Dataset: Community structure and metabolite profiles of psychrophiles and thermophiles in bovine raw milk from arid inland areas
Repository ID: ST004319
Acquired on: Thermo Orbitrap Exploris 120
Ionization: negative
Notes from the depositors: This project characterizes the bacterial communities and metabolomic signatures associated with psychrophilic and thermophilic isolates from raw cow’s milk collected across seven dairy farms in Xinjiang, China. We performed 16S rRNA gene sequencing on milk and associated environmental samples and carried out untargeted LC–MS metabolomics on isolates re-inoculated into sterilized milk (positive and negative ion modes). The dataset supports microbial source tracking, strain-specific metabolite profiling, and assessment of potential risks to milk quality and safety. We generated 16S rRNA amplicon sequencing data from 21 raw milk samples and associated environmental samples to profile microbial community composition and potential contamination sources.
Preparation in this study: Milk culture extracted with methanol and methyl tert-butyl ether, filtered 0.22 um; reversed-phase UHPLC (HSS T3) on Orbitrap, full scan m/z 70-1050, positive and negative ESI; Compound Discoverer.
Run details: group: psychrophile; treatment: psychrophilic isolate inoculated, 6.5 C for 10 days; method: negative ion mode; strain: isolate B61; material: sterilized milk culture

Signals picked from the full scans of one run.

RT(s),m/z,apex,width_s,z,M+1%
334,654.1629,1.6e4,3,-,-
334,199.1342,1.5e4,4,-,-
335,437.0561,8.6e4,3,-,-
335,270.9768,2.7e4,12,-,-
335,833.5153,2.1e4,2,-,-
335,183.1028,1.8e4,3,-,-
335,196.8535,1.8e4,4,-,-
335,143.0352,1.7e4,4,-,-
335,178.0512,1.5e4,4,-,-
335,464.0744,1.3e5,3,-,-
335,519.0148,2.9e4,3,-,-
335,114.0563,2.2e4,19,-,-
335,146.9614,1.9e4,3,-,-
335,542.0811,1.7e4,2,-,-
335,534.1389,1.4e4,1,-,-
335,553.1779,8.0e4,27,-,-
335,315.2545,4.5e4,8,-,-
335,281.2125,3.2e4,2,-,-
335,439.0527,2.5e4,4,-,-
335,194.8560,2.3e4,9,-,-
335,171.0666,2.0e4,10,-,-
335,552.1820,1.7e4,5,-,-
335,180.9894,1.6e4,3,-,-
335,118.9271,7.5e4,3,-,-
335,144.0458,2.4e4,2,-,-
335,623.0421,2.0e4,3,-,-
335,214.8330,1.9e4,1,-,-
335,407.1869,1.8e4,7,-,-
336,335.0520,7.2e4,3,-,-
336,503.0553,4.6e4,20,-,-
336,193.0873,2.3e4,3,-,-
336,299.0988,2.4e4,4,-,-
336,146.9938,2.3e4,18,-,-
336,828.5758,2.1e4,5,-,-
336,545.0784,2.0e4,2,-,-
336,355.1588,1.8e4,6,-,-
336,329.1529,1.8e4,2,-,-
336,179.0351,1.8e4,5,-,-
336,212.8349,1.4e4,3,-,-
336,275.0541,1.4e4,3,-,-
336,437.2221,1.6e5,2,1,24
336,359.0843,1.1e5,33,1,29
336,483.0484,3.2e4,21,-,-
336,258.9996,3.0e4,5,-,-
336,256.8466,2.5e4,6,-,-
336,411.3851,2.2e4,7,-,-
336,146.9662,2.0e4,6,-,-
337,424.0778,5.5e4,8,-,-
337,495.2741,3.2e4,4,-,-
337,827.1635,3.2e4,4,-,-
337,137.9869,2.1e4,6,-,-
337,241.1814,2.0e4,2,-,-
337,405.3044,1.9e4,5,-,-
337,162.0492,1.8e4,2,-,-
337,842.5908,1.5e4,3,-,-
337,311.2231,7.5e4,7,-,-
337,398.0586,7.1e4,22,-,-
337,423.1817,2.8e4,9,-,-
337,600.0442,2.4e4,4,-,-
337,658.0125,2.1e4,4,-,-
337,446.3494,2.1e4,4,-,-
337,215.8771,2.0e4,4,-,-
337,567.2067,1.8e4,4,-,-
337,312.0954,1.8e4,4,-,-
337,174.8874,1.7e4,4,-,-
337,510.1029,1.6e4,3,-,-
337,118.9271,6.7e4,3,-,-
337,385.3079,2.6e4,3,-,-
337,180.0669,2.6e4,10,-,-
337,849.5987,2.2e4,6,-,-
337,868.6471,2.0e4,2,-,-
337,545.1035,1.8e4,3,-,-
337,993.2087,3.4e4,2,-,-
337,865.1836,2.8e4,5,-,-
337,369.1383,2.6e4,2,-,-
337,334.0506,2.6e4,9,-,-
337,178.0512,1.9e4,4,-,-
338,130.0876,9.9e4,2,-,-
338,419.3021,4.0e4,4,-,-
338,439.2131,2.9e4,4,-,-
338,459.3700,2.6e4,2,-,-
338,874.6684,2.3e4,6,-,-
338,537.9887,2.2e4,5,-,-
338,395.2656,2.1e4,5,-,-
338,517.2619,2.0e4,2,-,-
338,583.4344,1.4e4,4,-,-
338,763.1515,3.9e4,6,-,-
338,433.1933,3.1e4,19,-,-
338,393.0171,6.3e4,46,-,-
338,328.1137,2.4e4,1,-,-
338,629.3051,1.9e4,3,-,-
338,731.5438,1.8e4,3,-,-
338,144.9274,1.8e4,1,-,-
338,821.5679,1.7e4,4,-,-
339,458.0258,5.4e4,4,-,-
339,433.2366,4.9e4,6,-,-
339,201.9064,2.0e4,3,-,-
339,242.1766,2.0e4,6,-,-
339,510.1729,1.6e4,4,-,-
339,649.1265,3.7e4,3,-,-
339,929.6080,2.9e4,9,-,-
339,112.0519,2.1e4,3,-,-
339,258.0236,1.8e4,2,-,-
339,597.0455,1.1e5,40,-,-
339,342.2651,2.8e4,3,-,-
339,522.0663,2.8e4,15,-,-
339,608.4548,2.5e4,7,-,-
339,459.2031,1.3e5,3,-,-
339,300.2547,3.2e4,4,-,-
339,904.5383,2.6e4,7,-,-
339,571.3389,2.2e4,2,-,-
339,407.2475,1.8e4,4,-,-
339,515.2176,1.7e4,3,-,-
339,835.6209,1.7e4,4,-,-
340,118.9270,7.3e4,1,-,-
340,446.2245,3.2e4,7,-,-
340,527.1137,2.5e4,13,-,-
340,615.3545,2.4e4,3,-,-
340,603.0734,2.3e4,5,-,-
340,689.0742,2.3e4,4,-,-
340,304.0442,1.4e5,3,-,-
340,697.3921,3.2e4,5,-,-
340,409.2452,2.7e4,7,-,-
340,466.0295,1.9e4,2,-,-
340,673.3947,1.7e4,3,-,-
340,631.1693,1.6e4,2,-,-
340,460.2062,5.0e4,3,-,-
340,463.3281,3.5e4,4,-,-
340,210.0775,2.5e4,3,-,-
340,349.0083,2.3e4,6,-,-
340,394.0176,2.0e4,3,-,-
340,115.0403,1.8e4,11,-,-
341,123.9023,1.2e5,82,-,-
341,337.1849,7.3e4,9,-,-
341,395.2444,5.1e4,3,-,-
341,327.2545,4.3e4,6,-,-
341,438.1782,4.2e4,2,-,-
341,431.2215,3.8e4,3,-,-
341,301.2388,3.4e4,8,-,-
341,196.9845,3.1e4,6,-,-
341,155.9941,2.7e4,24,-,-
341,582.4393,2.5e4,5,-,-
341,159.0302,2.1e4,3,-,-
341,257.0697,2.1e4,8,-,-
341,543.2892,1.8e4,3,-,-
341,508.3502,1.8e4,6,-,-
341,119.0353,1.7e4,3,-,-
341,453.1260,1.6e5,2,1,28
341,833.3174,1.1e5,2,1,71
341,713.2934,9.9e4,2,1,46
341,815.3065,8.6e4,2,1,70
341,421.1882,6.9e4,2,-,-
341,411.1596,4.6e4,2,-,-
341,493.1187,3.8e4,2,-,-
341,823.5824,2.1e4,14,1,79
341,690.1398,2.1e4,10,-,-
341,355.2236,2.1e4,6,-,-
341,747.5219,2.1e4,4,-,-
341,193.0871,2.0e4,2,-,-
341,199.1343,1.9e4,4,-,-
341,501.0702,1.4e5,3,-,-
341,819.3002,3.5e4,1,-,-
341,271.1204,2.5e4,7,-,-
341,515.0607,2.4e4,3,-,-
341,278.2211,2.2e4,2,-,-
341,429.1981,2.2e4,7,-,-
341,545.0794,2.2e4,3,-,-
341,393.1015,2.0e4,2,-,-
341,112.9881,1.8e4,7,-,-
342,660.2721,9.9e4,2,1,55
342,588.3421,5.0e4,3,-,-
342,896.5434,3.8e4,1,-,-
342,635.1530,2.7e4,7,-,-
342,183.0302,2.3e4,8,-,-
342,419.0514,1.6e4,2,-,-
342,578.3127,1.8e5,2,1,34
342,605.3319,9.4e4,3,1,41
342,583.0278,8.4e4,3,1,39
342,807.5951,2.9e4,6,-,-
342,143.0352,2.4e4,3,-,-
342,481.3316,2.2e4,7,-,-
342,654.1646,2.0e4,2,-,-
342,527.2903,1.9e4,3,-,-
342,891.1767,1.9e4,1,-,-
342,552.1816,1.9e4,4,-,-
342,491.0904,8.8e4,3,-,-
342,542.3357,8.4e4,2,1,37
342,341.2336,6.5e4,3,-,-
342,503.0650,4.9e4,2,-,-
342,405.2314,2.2e4,4,-,-
342,715.5114,2.2e4,2,-,-
342,586.0821,2.0e4,2,-,-
342,465.1030,9.2e4,3,-,-
342,598.0461,6.8e4,37,-,-
342,868.5284,4.7e4,2,-,-
342,865.2665,3.7e4,3,-,-
342,293.2127,3.6e4,16,-,-
342,929.1962,3.3e4,5,-,-
342,582.2871,2.7e4,2,-,-
342,212.1042,2.2e4,3,-,-
